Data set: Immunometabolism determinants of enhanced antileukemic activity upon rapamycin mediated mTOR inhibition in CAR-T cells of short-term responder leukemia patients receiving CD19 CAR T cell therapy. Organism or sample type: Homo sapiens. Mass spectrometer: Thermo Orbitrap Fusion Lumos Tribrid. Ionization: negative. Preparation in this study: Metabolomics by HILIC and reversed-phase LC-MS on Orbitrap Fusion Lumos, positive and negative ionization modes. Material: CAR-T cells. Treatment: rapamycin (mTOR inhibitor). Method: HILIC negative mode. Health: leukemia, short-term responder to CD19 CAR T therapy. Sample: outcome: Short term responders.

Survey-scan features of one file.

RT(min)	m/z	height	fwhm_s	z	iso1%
6.08	778.5614	1.2e5	10	-	-
6.08	763.5129	7.9e4	13	-	-
6.08	248.0800	4.4e4	37	-	-
6.08	337.3113	4.3e4	212	-	-
6.09	116.9340	8.7e4	7	-	-
6.09	750.5666	7.6e4	10	-	-
6.09	771.5741	6.7e4	19	-	-
6.11	738.5091	2.8e5	16	1	51
6.11	165.0768	1.2e5	17	-	-
6.11	128.0353	1.1e5	25	-	-
6.11	779.5646	5.3e4	12	-	-
6.16	205.0288	4.1e4	54	-	-
6.18	730.5764	4.8e4	21	-	-
6.19	764.5452	3.6e5	11	1	48
6.19	768.5545	3.2e5	19	1	44
6.19	179.9973	1.7e5	27	-	-
6.19	770.5699	1.5e5	19	-	-
6.19	674.5135	4.6e4	22	-	-
6.21	112.9900	1.0e5	18	-	-
6.24	88.0151	6.0e4	110	-	-
6.24	772.5845	5.2e4	21	-	-
6.24	152.0023	5.0e4	32	-	-
6.24	145.0870	4.4e4	104	-	-
6.24	116.9340	8.2e4	4	-	-
6.24	672.4986	7.5e4	19	-	-
6.24	756.5559	4.6e4	23	-	-
6.29	116.9340	1.0e5	9	-	-
6.30	160.9356	3.1e5	69	-	-
6.32	238.9129	4.3e4	52	-	-
6.33	381.3740	4.4e4	99	-	-
6.34	702.5443	1.2e5	32	1	45
6.34	114.9206	4.5e4	13	-	-
6.34	213.1860	4.3e4	242	-	-
6.37	740.5246	1.9e5	21	-	-
6.38	278.1848	4.5e4	85	-	-
6.40	126.0560	4.2e4	233	-	-
6.41	112.9897	9.9e4	10	-	-
6.43	134.8653	1.8e5	80	-	-
6.45	741.5281	9.1e4	21	-	-
6.45	116.9340	9.0e4	4	-	-
6.46	265.9468	6.6e4	76	-	-
6.48	112.9897	9.5e4	13	-	-
6.48	219.0874	5.5e4	54	-	-
6.48	728.5247	4.2e4	19	-	-
6.48	201.1132	1.1e5	91	-	-
6.49	255.9681	1.7e5	31	-	-
6.49	161.9357	5.3e4	68	-	-
6.51	730.5400	1.1e5	20	1	41
6.52	251.0786	8.5e4	16	-	-
6.52	291.9699	4.2e4	65	-	-
6.53	111.0313	5.0e4	92	-	-
6.55	186.1136	5.3e4	93	-	-
6.57	116.9340	9.6e4	6	-	-
6.58	112.9894	9.0e4	16	-	-
6.58	212.0023	4.6e4	34	-	-
6.59	356.1716	1.0e5	65	-	-
6.60	103.0037	2.8e5	100	-	-
6.60	295.0854	4.4e4	94	-	-
6.62	169.0118	6.8e4	40	-	-
6.63	103.0401	2.4e5	54	-	-
6.63	288.0093	1.1e5	9	-	-
6.63	405.2680	4.7e4	82	-	-
6.63	225.0077	4.1e4	136	-	-
6.64	237.0617	9.0e4	53	-	-
6.64	116.9338	8.4e4	3	-	-
6.64	116.9304	5.6e4	11	-	-
6.65	340.2033	1.1e5	84	-	-
6.65	273.0980	4.3e4	12	-	-
6.66	223.1340	4.4e4	55	-	-
6.67	290.9687	3.0e5	76	-	-
6.67	116.9340	9.5e4	3	-	-
6.68	714.5090	1.7e5	22	1	44
6.68	718.5361	1.7e5	19	-	-
6.68	241.9963	1.4e5	114	-	-
6.68	327.1635	4.4e4	47	-	-
6.69	265.0566	7.3e4	38	-	-
6.70	285.8879	5.3e4	60	-	-
6.72	121.0295	4.1e5	134	-	-
6.72	333.1557	4.4e4	94	-	-
6.73	719.5416	5.4e4	18	-	-
6.74	263.9399	3.3e5	89	-	-
6.74	323.9612	7.6e4	66	-	-
6.74	139.0149	6.3e4	129	-	-
6.74	209.1547	5.2e4	48	-	-
6.74	166.0986	4.6e4	84	-	-
6.74	688.4935	1.2e5	21	-	-
6.74	365.2674	1.1e5	53	-	-
6.74	237.1088	1.1e5	334	-	-
6.74	116.9339	1.0e5	4	-	-
6.74	257.9473	8.2e4	66	-	-
6.74	242.9948	6.6e4	93	-	-
6.75	215.0020	8.1e4	30	-	-
6.75	213.0768	4.9e4	106	-	-
6.75	389.2911	4.7e4	127	-	-
6.77	288.0093	9.8e4	13	-	-
6.77	379.2521	8.7e4	70	-	-
6.77	96.0091	4.7e4	126	-	-
6.77	316.8901	4.3e4	11	-	-
6.77	222.0772	4.3e4	52	-	-
6.77	255.1603	4.3e4	34	-	-
6.77	110.0248	1.2e5	101	-	-
6.78	256.9611	8.1e4	40	-	-
6.78	236.0964	6.8e4	56	-	-
6.78	112.9809	6.1e4	5	-	-
6.78	224.0928	4.8e4	80	-	-
6.79	141.0192	2.8e5	4	-	-
6.79	209.0455	8.6e4	30	-	-
6.79	689.4970	5.9e4	20	-	-
6.79	126.9050	4.8e4	73	-	-
6.79	114.9206	4.2e4	23	-	-
6.82	329.1523	5.1e4	60	-	-
6.83	244.9759	5.0e4	54	-	-
6.83	311.2230	4.9e4	61	-	-
6.83	113.0357	4.5e4	142	-	-
6.83	198.1135	4.4e4	76	-	-
6.83	111.0452	4.3e4	82	-	-
6.84	283.2460	4.4e4	196	-	-
6.85	249.1860	5.6e4	127	-	-
6.86	112.9898	1.0e5	19	-	-
6.86	87.0112	5.7e4	8	-	-
6.87	134.8947	1.2e5	51	-	-
6.87	136.8917	4.5e4	41	-	-
6.88	125.0356	4.2e4	178	-	-
6.89	112.9897	1.1e5	18	-	-
6.90	136.8629	8.1e4	80	-	-
6.90	121.0139	4.8e4	54	-	-
6.91	112.9899	1.1e5	13	-	-
6.91	87.0112	6.7e4	14	-	-
6.91	198.9543	5.2e4	74	-	-
6.91	248.0801	4.4e4	44	-	-
6.92	337.2364	7.0e4	44	-	-
6.92	369.9974	4.6e4	80	-	-
6.92	341.1793	4.6e4	78	-	-
6.94	265.0749	2.0e5	117	-	-
6.94	690.5088	1.0e5	12	1	40
6.94	375.1791	1.0e5	37	-	-
6.94	242.1035	6.7e4	83	-	-
6.94	197.0932	6.3e4	96	-	-
6.94	345.9999	5.9e4	41	-	-
6.95	351.2205	4.7e4	69	-	-
6.95	270.2156	4.2e4	80	-	-
6.95	254.9610	4.1e4	26	-	-
6.96	109.0408	1.7e5	91	-	-
6.96	232.9247	1.2e5	41	-	-
6.97	485.0003	5.7e4	99	-	-
6.97	214.8327	4.7e4	62	-	-
6.98	144.0666	5.1e4	117	-	-
6.99	215.0144	2.2e5	76	-	-
7.00	157.0619	3.4e5	30	1	9
7.00	267.0905	1.6e5	117	-	-
7.00	471.2239	5.3e4	41	-	-
7.00	132.9294	4.9e4	73	-	-
7.01	116.9725	6.6e4	61	-	-
7.04	264.9402	5.5e4	76	-	-
7.04	120.0204	5.1e4	108	-	-
7.05	129.0193	4.1e5	32	1	6
7.05	112.9893	9.1e4	14	-	-
7.05	87.0115	7.0e4	16	-	-
7.05	147.0299	5.4e4	43	-	-
7.05	305.9869	4.9e4	71	-	-
7.06	268.1303	8.0e4	89	-	-
7.06	142.0203	7.7e4	83	-	-
7.06	167.9520	4.7e4	40	-	-
7.07	116.9342	1.3e5	10	-	-
7.07	221.0307	7.2e4	123	-	-
7.07	339.1662	4.2e4	19	-	-
7.08	131.0350	9.6e4	81	-	-
7.09	112.9903	8.7e4	5	-	-
7.10	129.0193	4.0e5	31	-	-
7.10	285.9789	1.4e5	52	-	-
7.10	120.0166	7.2e4	112	-	-
7.11	116.9343	1.3e5	2	-	-
7.11	111.0088	1.2e5	60	-	-
7.12	71.0138	1.3e5	48	-	-
7.13	687.5454	4.4e4	20	-	-
7.14	114.9363	2.6e5	175	-	-
7.14	88.0121	1.6e5	76	-	-
7.14	288.0096	4.9e4	8	-	-
7.14	100.0122	4.7e4	47	-	-
7.15	156.9909	1.1e5	99	-	-
7.15	112.9914	6.1e4	3	-	-
7.18	113.0244	2.3e5	58	-	-
7.18	255.0875	4.6e4	136	-	-
7.19	761.5828	3.3e5	25	1	47
7.20	85.0295	9.8e4	65	-	-
7.20	180.0417	5.3e4	91	-	-
7.21	123.0088	4.3e4	47	-	-
7.22	162.0421	9.0e4	22	-	-
7.22	133.0506	6.0e4	92	-	-
7.22	105.0194	4.3e4	50	-	-
7.23	213.0171	4.2e5	55	-	-
7.23	95.0139	7.0e4	49	-	-
7.23	143.0462	6.7e4	53	-	-
7.23	281.0143	4.5e4	49	-	-
7.25	118.0227	6.2e4	40	-	-
7.26	97.0295	1.0e5	55	-	-
7.26	142.0228	6.2e4	42	-	-
7.26	292.9917	6.1e4	25	-	-
7.27	764.5570	4.8e4	34	-	-
7.28	276.9364	1.3e5	29	-	-
